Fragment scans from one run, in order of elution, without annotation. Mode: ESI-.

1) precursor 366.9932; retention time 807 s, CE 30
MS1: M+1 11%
(59.0138 38)
(61.9883 18)
(141.0174 4)
(160.9767 4)
(174.9923 19)
(201.0254 63)
(202.0271 21)
(202.9873 100)
(203.0218 19)
(203.9889 4)
(217.0028 71)
(218.0064 5)
(283.0290 2)
(283.2648 2)
(284.9909 4)

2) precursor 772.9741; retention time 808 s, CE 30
(59.0138 10)
(61.9883 25)
(82.9541 3)
(116.9726 4)
(141.0169 5)
(174.9925 5)
(217.0028 100)
(218.0065 6)
(374.9920 45)
(375.9936 5)
(532.9799 7)
(690.9682 2)

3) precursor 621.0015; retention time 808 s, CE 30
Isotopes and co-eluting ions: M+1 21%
(59.0137 10)
(61.9883 25)
(141.0167 3)
(174.9922 5)
(217.0027 100)
(218.0060 7)
(220.9961 2)
(374.9920 56)
(375.9961 7)

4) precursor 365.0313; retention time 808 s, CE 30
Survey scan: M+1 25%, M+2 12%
(59.0138 30)
(61.9883 15)
(116.9724 2)
(124.9915 2)
(141.0166 3)
(174.9928 4)
(201.0254 100)
(202.0269 20)
(202.9874 17)
(203.0221 3)
(206.9813 2)
(217.0028 15)
(220.9960 8)
(283.0282 3)
(283.2632 2)

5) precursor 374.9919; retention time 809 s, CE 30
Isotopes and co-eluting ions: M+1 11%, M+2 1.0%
(59.0138 22)
(174.9923 17)
(217.0028 100)
(218.0062 7)
(374.9916 4)

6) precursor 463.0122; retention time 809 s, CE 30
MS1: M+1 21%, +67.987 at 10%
(59.0137 13)
(61.9883 18)
(174.9924 6)
(217.0027 100)
(218.0061 7)
(220.9959 3)
(299.0056 8)

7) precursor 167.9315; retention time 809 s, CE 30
(61.9883 73)
(74.9906 3)
(76.9700 52)
(77.9698 3)
(82.9541 100)
(83.0252 2)
(84.9511 9)
(93.0013 4)
(94.9806 23)
(125.0609 4)
(125.0971 26)
(126.9035 6)
(149.0094 49)
(150.0090 7)
(150.9888 23)
(151.0064 5)
(153.0067 9)
(166.0509 7)
(167.9316 5)

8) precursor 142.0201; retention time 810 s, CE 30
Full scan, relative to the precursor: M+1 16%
(59.0138 100)
(60.0172 3)

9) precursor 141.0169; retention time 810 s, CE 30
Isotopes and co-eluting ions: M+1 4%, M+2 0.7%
(59.0138 100)
(60.0171 3)

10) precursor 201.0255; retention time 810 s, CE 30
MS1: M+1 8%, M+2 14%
(59.0138 100)
(60.0172 2)
(157.0354 9)
(159.0148 4)
(174.9926 2)
(201.0253 28)

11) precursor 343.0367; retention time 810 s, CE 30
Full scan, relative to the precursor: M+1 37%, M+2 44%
(59.0138 42)
(61.9883 5)
(87.0088 4)
(157.0356 3)
(159.0149 3)
(174.9925 3)
(176.9811 2)
(187.0097 3)
(201.0253 100)
(202.0269 16)
(202.9874 11)
(203.0225 3)
(341.1981 2)

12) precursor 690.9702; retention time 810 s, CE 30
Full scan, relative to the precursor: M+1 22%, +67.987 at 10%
(59.0137 15)
(61.9883 49)
(82.9541 7)
(116.9723 2)
(141.0168 3)
(174.9919 5)
(217.0028 100)
(218.0061 5)
(374.9920 41)
(375.9948 4)
(532.9834 4)

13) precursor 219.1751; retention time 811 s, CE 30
(59.0138 100)
(60.0171 13)
(61.0180 4)
(61.9883 12)
(174.9923 36)
(175.9957 14)
(178.9852 6)
(217.0028 26)
(219.1752 14)

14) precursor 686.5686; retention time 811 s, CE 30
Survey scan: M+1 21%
(59.0138 6)
(61.9883 100)
(217.0027 8)

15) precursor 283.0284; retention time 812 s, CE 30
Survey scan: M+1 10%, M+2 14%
(59.0137 41)
(157.0354 4)
(174.9924 2)
(201.0253 100)
(202.0269 20)
(202.9872 5)
(203.0221 3)
(217.0030 4)

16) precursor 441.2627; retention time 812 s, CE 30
(59.0137 18)
(61.9883 18)
(174.9923 9)
(201.0254 18)
(202.0267 4)
(202.9874 9)
(217.0028 100)
(218.0062 7)
(359.0145 18)
(360.0165 5)
(360.9756 4)
(361.0146 2)

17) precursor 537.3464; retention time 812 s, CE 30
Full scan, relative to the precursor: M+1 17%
(59.0138 37)
(61.9883 39)
(174.9924 6)
(217.0027 100)
(220.9965 3)
(374.9919 42)
(477.3258 6)

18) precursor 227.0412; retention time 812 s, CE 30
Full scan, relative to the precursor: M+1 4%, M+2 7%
(59.0138 100)
(167.0205 3)

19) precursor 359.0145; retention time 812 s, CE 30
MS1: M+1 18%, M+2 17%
(59.0137 30)
(174.9923 15)
(201.0254 28)
(202.0268 5)
(202.9874 5)
(217.0028 100)
(218.0063 6)
(359.0137 3)

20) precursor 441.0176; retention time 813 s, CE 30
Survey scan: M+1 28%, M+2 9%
(59.0137 19)
(61.9883 13)
(174.9923 10)
(201.0252 18)
(202.0269 4)
(202.9871 5)
(217.0027 100)
(218.0065 6)
(359.0144 19)
(360.0166 6)

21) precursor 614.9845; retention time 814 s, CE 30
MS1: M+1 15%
(59.0137 10)
(61.9883 16)
(174.9923 5)
(217.0027 100)
(218.0061 6)
(374.9919 47)
(375.9955 6)
(532.9820 5)

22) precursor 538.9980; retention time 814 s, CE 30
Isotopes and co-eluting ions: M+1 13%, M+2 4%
(59.0138 28)
(61.9883 34)
(174.9923 6)
(217.0027 100)
(218.0062 7)
(374.9919 42)
(375.9952 5)
(477.3239 3)
(478.3298 2)

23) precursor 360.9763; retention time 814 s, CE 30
(59.0138 35)
(61.9883 4)
(174.9923 18)
(201.0253 18)
(202.0269 6)
(202.9874 17)
(203.0228 7)
(217.0028 100)
(218.0062 11)
(219.9774 2)

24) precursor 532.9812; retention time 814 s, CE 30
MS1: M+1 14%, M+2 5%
(59.0137 14)
(61.9883 14)
(174.9922 10)
(217.0027 100)
(218.0060 6)
(374.9919 37)
(375.9951 4)

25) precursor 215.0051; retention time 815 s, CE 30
(59.0138 100)
(61.8848 2)
(97.0356 3)
(132.9818 3)
(136.8264 2)
(154.9473 10)
(174.9924 52)
(210.0884 3)

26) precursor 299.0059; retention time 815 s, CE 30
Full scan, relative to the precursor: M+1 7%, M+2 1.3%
(59.0137 39)
(174.9922 20)
(217.0027 100)
(218.0062 8)

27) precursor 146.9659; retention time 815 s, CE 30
(61.9883 100)

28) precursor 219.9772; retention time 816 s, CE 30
(59.0138 100)
(60.0171 17)
(61.0181 8)
(61.9883 18)
(174.9920 10)
(175.9956 13)
(176.9867 3)
(176.9970 6)
(178.9852 24)
(218.0064 17)

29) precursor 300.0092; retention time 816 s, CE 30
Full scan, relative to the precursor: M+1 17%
(59.0138 46)
(174.9923 21)
(217.0028 100)
(218.0063 9)

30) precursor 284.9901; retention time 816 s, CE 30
(59.0137 62)
(60.0171 2)
(61.9881 3)
(157.0354 4)
(159.0148 3)
(160.9766 4)
(174.9923 15)
(201.0254 77)
(202.0272 39)
(202.9875 44)
(203.0223 34)
(204.0274 3)
(217.0026 15)
(267.1972 2)
(283.1949 2)
(283.2641 100)

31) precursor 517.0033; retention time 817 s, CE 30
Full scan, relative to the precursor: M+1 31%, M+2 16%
(59.0137 18)
(61.9883 22)
(97.0658 3)
(99.0450 2)
(174.9923 8)
(201.0255 7)
(217.0027 100)
(218.0063 6)
(359.0146 6)
(374.9921 27)
(375.9960 3)

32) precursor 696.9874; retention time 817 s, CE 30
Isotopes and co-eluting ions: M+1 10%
(59.0137 10)
(61.9883 48)
(174.9922 4)
(217.0027 100)
(218.0061 7)
(374.9919 45)
(375.9949 5)
(532.9821 11)

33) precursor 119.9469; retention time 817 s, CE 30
(59.0138 15)
(61.9883 100)
(93.0345 4)
(118.0410 3)
(119.9469 4)

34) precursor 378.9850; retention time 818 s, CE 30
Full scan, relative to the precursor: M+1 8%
(59.0138 30)
(61.9883 31)
(97.0659 3)
(174.9922 15)
(178.9852 6)
(217.0028 100)
(218.0061 5)
(219.0080 8)
(219.9780 9)
(220.9957 33)
(226.9867 19)
(227.9869 6)
(228.9837 6)
(276.9713 3)
(294.9828 5)
(317.0366 5)
(318.0374 3)
(319.0350 2)
(336.9928 8)
(337.9944 4)
(378.9846 3)

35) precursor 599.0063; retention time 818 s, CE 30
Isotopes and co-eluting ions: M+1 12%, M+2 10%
(57.0343 2)
(59.0137 15)
(61.9883 44)
(82.9542 3)
(87.0085 2)
(97.0656 3)
(174.9922 6)
(201.0254 3)
(202.9866 3)
(217.0027 100)
(218.0056 5)
(359.0151 4)
(360.9761 3)
(374.9918 38)
(375.9940 4)

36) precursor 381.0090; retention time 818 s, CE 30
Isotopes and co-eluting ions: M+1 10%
(59.0137 17)
(61.9883 7)
(174.9923 11)
(217.0027 100)
(218.0061 7)
(220.9956 3)
(299.0059 2)

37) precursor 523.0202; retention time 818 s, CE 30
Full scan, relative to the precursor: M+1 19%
(59.0138 22)
(61.9883 83)
(82.9538 2)
(87.0085 4)
(91.9185 4)
(97.0656 2)
(113.0606 2)
(141.0169 2)
(174.9921 8)
(201.0255 22)
(202.0273 4)
(202.9872 6)
(217.0027 100)
(218.0064 7)
(220.9956 4)
(359.0140 26)
(360.0167 9)
(360.9767 4)
(378.9850 2)

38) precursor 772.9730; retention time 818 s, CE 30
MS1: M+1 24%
(59.0138 10)
(61.9883 28)
(82.9541 3)
(141.0167 5)
(174.9925 5)
(217.0028 100)
(218.0060 5)
(374.9922 46)
(375.9956 4)
(532.9823 7)

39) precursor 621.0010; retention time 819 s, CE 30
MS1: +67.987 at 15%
(59.0137 14)
(61.9883 56)
(87.0087 2)
(97.0658 2)
(141.0166 4)
(174.9926 5)
(217.0027 100)
(218.0062 8)
(220.9958 3)
(374.9920 53)
(375.9959 6)

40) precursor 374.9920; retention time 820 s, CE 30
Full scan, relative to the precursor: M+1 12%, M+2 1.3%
(59.0138 22)
(174.9923 16)
(217.0027 100)
(218.0062 7)
(374.9924 4)

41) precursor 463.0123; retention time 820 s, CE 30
(57.0343 2)
(59.0137 15)
(61.9883 24)
(97.0659 2)
(113.0606 2)
(174.9926 7)
(217.0028 100)
(218.0060 7)
(220.9953 4)
(299.0060 9)

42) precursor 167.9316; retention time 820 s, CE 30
(61.9883 77)
(74.9906 3)
(76.9700 54)
(77.9695 3)
(82.9541 100)
(83.0251 3)
(84.9512 7)
(93.0013 3)
(94.9806 21)
(125.0971 24)
(149.0093 50)
(150.0095 6)
(150.9886 26)
(151.0054 5)
(151.9888 2)
(152.9677 2)
(153.0065 6)
(166.0505 5)
(167.9312 5)

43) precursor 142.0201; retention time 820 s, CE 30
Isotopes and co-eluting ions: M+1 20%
(59.0138 100)
(60.0171 3)

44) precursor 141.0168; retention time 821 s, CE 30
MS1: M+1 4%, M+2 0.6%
(59.0138 100)
(60.0171 3)

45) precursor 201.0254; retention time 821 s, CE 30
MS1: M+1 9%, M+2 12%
(59.0138 100)
(157.0355 9)
(159.0146 4)
(174.9919 2)
(201.0252 27)

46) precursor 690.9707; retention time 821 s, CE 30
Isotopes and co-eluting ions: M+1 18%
(59.0137 17)
(61.9883 48)
(82.9542 7)
(91.9166 3)
(97.0660 3)
(113.0604 2)
(116.9723 3)
(141.0167 5)
(174.9921 5)
(217.0028 100)
(218.0064 5)
(374.9913 41)
(375.9958 4)
(532.9772 3)

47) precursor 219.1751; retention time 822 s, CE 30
(59.0138 100)
(60.0171 14)
(61.0181 4)
(61.9882 6)
(132.9819 2)
(174.9923 37)
(175.9957 14)
(176.9966 3)
(178.9853 6)
(217.0028 25)
(219.1752 14)

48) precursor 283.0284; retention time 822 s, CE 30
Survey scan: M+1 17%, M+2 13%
(59.0137 47)
(157.0354 4)
(201.0253 100)
(202.0269 22)
(202.9873 6)
(203.0223 3)
(217.0031 3)
(281.2489 5)

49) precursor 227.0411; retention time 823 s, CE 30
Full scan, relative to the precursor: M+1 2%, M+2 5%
(59.0138 100)
(60.0171 3)
(167.0204 4)

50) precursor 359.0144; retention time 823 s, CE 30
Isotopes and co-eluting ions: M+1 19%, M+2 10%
(59.0137 31)
(174.9924 15)
(194.9274 2)
(201.0253 27)
(202.0269 4)
(202.9873 5)
(217.0028 100)
(218.0062 6)
(359.0142 3)

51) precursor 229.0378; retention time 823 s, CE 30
(59.0138 100)
(60.0172 5)
(167.0209 3)
(227.2017 5)

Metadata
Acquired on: Thermo Q Exactive Orbitrap
Sample: run type: blank; chromatography: Reversed phase; ACQUITY UPLC BEH C18 (50 x 2.1 mm, 1.7 µm); material: Blood (serum)
Data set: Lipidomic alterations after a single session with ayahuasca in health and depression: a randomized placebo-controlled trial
